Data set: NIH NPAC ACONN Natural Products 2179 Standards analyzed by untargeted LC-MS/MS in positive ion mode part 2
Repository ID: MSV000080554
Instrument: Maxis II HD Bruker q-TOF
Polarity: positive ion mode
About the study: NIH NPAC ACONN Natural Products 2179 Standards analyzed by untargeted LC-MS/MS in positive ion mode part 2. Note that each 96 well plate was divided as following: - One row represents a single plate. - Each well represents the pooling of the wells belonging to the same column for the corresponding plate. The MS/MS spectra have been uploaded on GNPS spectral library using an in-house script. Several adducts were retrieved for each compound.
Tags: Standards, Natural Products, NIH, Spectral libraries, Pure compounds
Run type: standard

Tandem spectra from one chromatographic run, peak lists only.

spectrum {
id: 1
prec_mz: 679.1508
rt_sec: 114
* 351.0703 100.0
* 352.0736 10.1
* 353.0681 2.3
* 369.0810 21.0
* 370.0826 3.4
}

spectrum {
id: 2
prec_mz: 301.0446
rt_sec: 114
* 79.0191 100.0
* 98.9760 24.8
* 134.9569 29.2
* 134.9800 66.3
* 138.0352 21.2
* 152.9895 86.4
* 155.0289 22.6
* 164.0252 20.4
* 170.9995 60.2
* 174.0314 28.4
* 175.0186 28.0
* 180.0088 24.0
* 184.0289 47.5
* 187.0136 33.5
* 199.0206 49.9
* 200.0267 20.3
* 202.0293 31.2
* 206.0240 26.6
* 208.0003 21.6
* 217.0306 46.4
* 217.0484 36.0
* 245.0502 23.4
* 260.0264 21.5
* 263.0563 26.3
* 275.0559 81.3
* 280.0005 24.8
* 286.0010 39.5
* 297.9988 24.7
}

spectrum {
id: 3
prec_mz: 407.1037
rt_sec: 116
* 79.0202 100.0
* 133.0284 15.8
* 150.0323 8.4
* 162.0322 12.7
* 165.0551 9.0
* 177.0191 29.3
* 178.0277 11.1
* 181.0502 34.1
* 193.0506 24.9
* 195.0306 13.0
* 197.0497 9.3
* 204.0452 8.2
* 205.0533 30.7
* 209.0470 24.9
* 217.0510 7.6
* 219.0249 7.8
* 219.0656 9.5
* 221.0462 20.7
* 233.0471 17.0
* 245.0518 11.4
* 247.0598 22.7
* 251.0542 25.6
* 263.0532 15.1
* 275.0578 34.0
* 281.0660 9.5
* 293.0631 15.2
* 311.0729 10.9
* 329.0844 8.8
}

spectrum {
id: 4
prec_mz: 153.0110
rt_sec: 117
* 78.9759 5.8
* 78.9956 35.8
* 79.0198 8.2
* 88.9917 5.9
* 97.0081 100.0
* 101.0135 13.9
* 104.9955 14.4
* 106.9734 4.5
* 107.9447 2.4
* 108.9891 14.6
* 109.0090 3.4
* 110.0193 21.7
* 111.0220 3.0
* 115.0182 4.7
* 118.0168 9.7
* 120.0228 4.1
* 120.9898 4.3
* 123.0081 25.2
* 124.9639 2.3
* 126.9961 3.2
* 133.9620 2.5
* 134.0627 3.2
* 137.0263 5.7
* 139.0031 6.8
* 139.9978 2.7
* 140.9817 36.0
* 141.0159 23.0
* 141.9875 6.0
}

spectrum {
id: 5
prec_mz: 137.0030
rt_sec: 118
* 72.9350 2.2
* 76.9982 6.9
* 77.9873 24.1
* 79.0188 4.1
* 85.8902 4.3
* 86.0030 30.7
* 86.9929 53.9
* 87.0996 4.0
* 87.9014 3.1
* 87.9939 7.4
* 88.8851 2.2
* 91.9888 3.6
* 92.9918 4.0
* 95.0095 100.0
* 95.1294 2.9
* 95.9718 3.4
* 95.9985 91.3
* 96.0681 2.3
* 97.0010 10.2
* 102.0016 3.6
* 102.9507 2.2
* 104.0146 54.0
* 116.0085 7.9
* 116.9279 3.1
* 118.9969 5.9
* 125.0112 6.8
}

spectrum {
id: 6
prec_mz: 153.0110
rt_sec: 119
* 72.9342 3.5
* 78.9952 14.7
* 88.9904 3.2
* 90.9018 2.9
* 90.9431 3.2
* 90.9780 2.1
* 94.9225 4.2
* 97.0078 100.0
* 101.0134 11.5
* 104.9954 7.0
* 106.0004 2.1
* 106.9734 7.2
* 108.9899 6.3
* 109.0102 2.8
* 110.0174 11.6
* 111.0190 4.5
* 115.0187 9.5
* 118.0161 21.5
* 122.9742 3.4
* 123.0090 23.5
* 132.0163 3.8
* 139.0016 17.8
* 140.0095 3.9
* 140.9790 24.8
* 141.0182 22.8
* 141.9642 3.0
* 141.9858 9.8
* 142.9973 2.1
}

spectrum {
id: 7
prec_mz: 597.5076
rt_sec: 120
* 95.0103 4.7
* 136.9720 3.5
* 154.9859 11.5
* 170.9620 3.9
* 172.9951 7.7
* 191.0136 4.1
* 216.1223 4.5
* 247.9330 4.6
* 265.9529 3.4
* 342.9182 4.4
* 395.4838 5.7
* 451.4970 7.4
* 453.9603 9.2
* 492.6971 3.5
* 498.5048 6.7
* 501.7873 3.4
* 507.5045 10.2
* 507.9976 4.8
* 519.4885 11.9
* 519.9887 5.0
* 528.4424 5.3
* 528.4965 100.0
* 528.9937 12.4
* 529.5061 6.1
* 530.5004 5.2
* 537.4979 24.5
* 545.9504 8.2
* 565.9698 12.0
}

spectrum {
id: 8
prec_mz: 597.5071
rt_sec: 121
* 111.9780 3.9
* 136.9764 12.0
* 154.9864 7.1
* 170.9573 3.6
* 172.9974 7.4
* 184.1715 5.1
* 216.1247 5.6
* 247.9306 3.7
* 321.9199 5.2
* 433.9350 3.5
* 442.4890 5.7
* 451.4924 13.0
* 451.9937 5.3
* 453.9521 6.3
* 472.4901 4.0
* 481.4902 5.0
* 498.5002 6.1
* 507.5074 7.2
* 508.0077 6.9
* 519.4897 25.8
* 520.4946 5.7
* 528.4965 100.0
* 528.9965 23.5
* 529.4961 5.7
* 537.5065 18.2
* 545.4878 5.4
* 545.9675 4.2
* 565.9609 7.9
}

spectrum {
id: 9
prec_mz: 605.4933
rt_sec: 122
* 123.9949 3.8
* 137.9230 4.3
* 150.9527 4.8
* 152.9474 49.2
* 155.9336 14.2
* 168.9607 6.5
* 170.9578 100.0
* 171.9562 3.9
* 172.9554 5.2
* 173.9458 13.5
* 188.9699 22.7
* 245.9380 3.4
* 247.9351 9.9
* 254.9709 3.9
* 319.0627 3.8
* 321.9360 7.0
* 489.4911 6.8
* 527.4702 3.6
* 544.4871 4.3
* 545.4866 94.4
* 545.9847 18.2
* 546.4818 15.4
* 557.0189 4.1
* 565.9658 7.8
* 566.4836 5.8
* 566.9547 5.7
* 567.4939 5.1
* 575.4920 19.9
}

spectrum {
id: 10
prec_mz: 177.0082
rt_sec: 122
* 77.9900 3.9
* 86.0019 22.8
* 86.0313 2.3
* 86.9938 7.0
* 87.9941 4.0
* 95.0088 100.0
* 96.0066 40.3
* 97.0037 13.0
* 97.9913 2.4
* 104.0143 48.7
* 105.0124 14.2
* 106.0088 2.0
* 107.9969 3.6
* 108.9924 4.1
* 109.9871 4.3
* 116.0069 22.8
* 117.0035 11.5
* 118.0013 11.9
* 125.0117 13.2
* 126.0083 8.8
* 129.0070 2.2
* 146.0077 2.1
* 147.0058 7.4
* 156.9795 2.4
* 174.9882 2.5
}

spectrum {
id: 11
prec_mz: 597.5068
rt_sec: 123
* 95.0127 9.2
* 136.9753 6.2
* 154.9870 16.2
* 170.9604 9.8
* 172.9962 10.9
* 216.1284 4.6
* 247.9318 4.6
* 250.9097 3.6
* 254.9764 3.2
* 256.9652 3.2
* 319.9340 5.8
* 321.9313 4.4
* 339.9361 3.2
* 442.4847 4.4
* 451.4910 5.5
* 453.9395 4.4
* 498.4947 8.5
* 507.5045 8.3
* 519.4936 24.7
* 520.2067 5.2
* 520.4907 3.3
* 528.4962 100.0
* 528.9995 18.3
* 529.4987 9.8
* 537.5027 15.5
* 538.0080 3.3
* 545.9436 4.5
* 565.9534 5.8
}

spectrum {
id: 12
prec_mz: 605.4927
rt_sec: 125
* 137.9228 6.0
* 150.9544 5.7
* 152.9496 46.2
* 155.9351 17.6
* 163.0768 9.0
* 168.9620 7.3
* 170.9588 100.0
* 171.9585 7.9
* 173.9453 9.1
* 188.9685 19.4
* 245.9360 3.2
* 247.9326 6.5
* 248.9159 4.0
* 256.9609 3.2
* 319.9324 4.9
* 321.9246 3.6
* 341.9384 3.4
* 342.9182 5.9
* 433.9393 3.6
* 489.4789 8.1
* 536.4902 6.9
* 545.4908 94.8
* 545.9881 20.0
* 546.4885 9.0
* 565.9573 6.5
* 566.4871 5.3
* 575.4880 10.8
* 575.9835 4.9
}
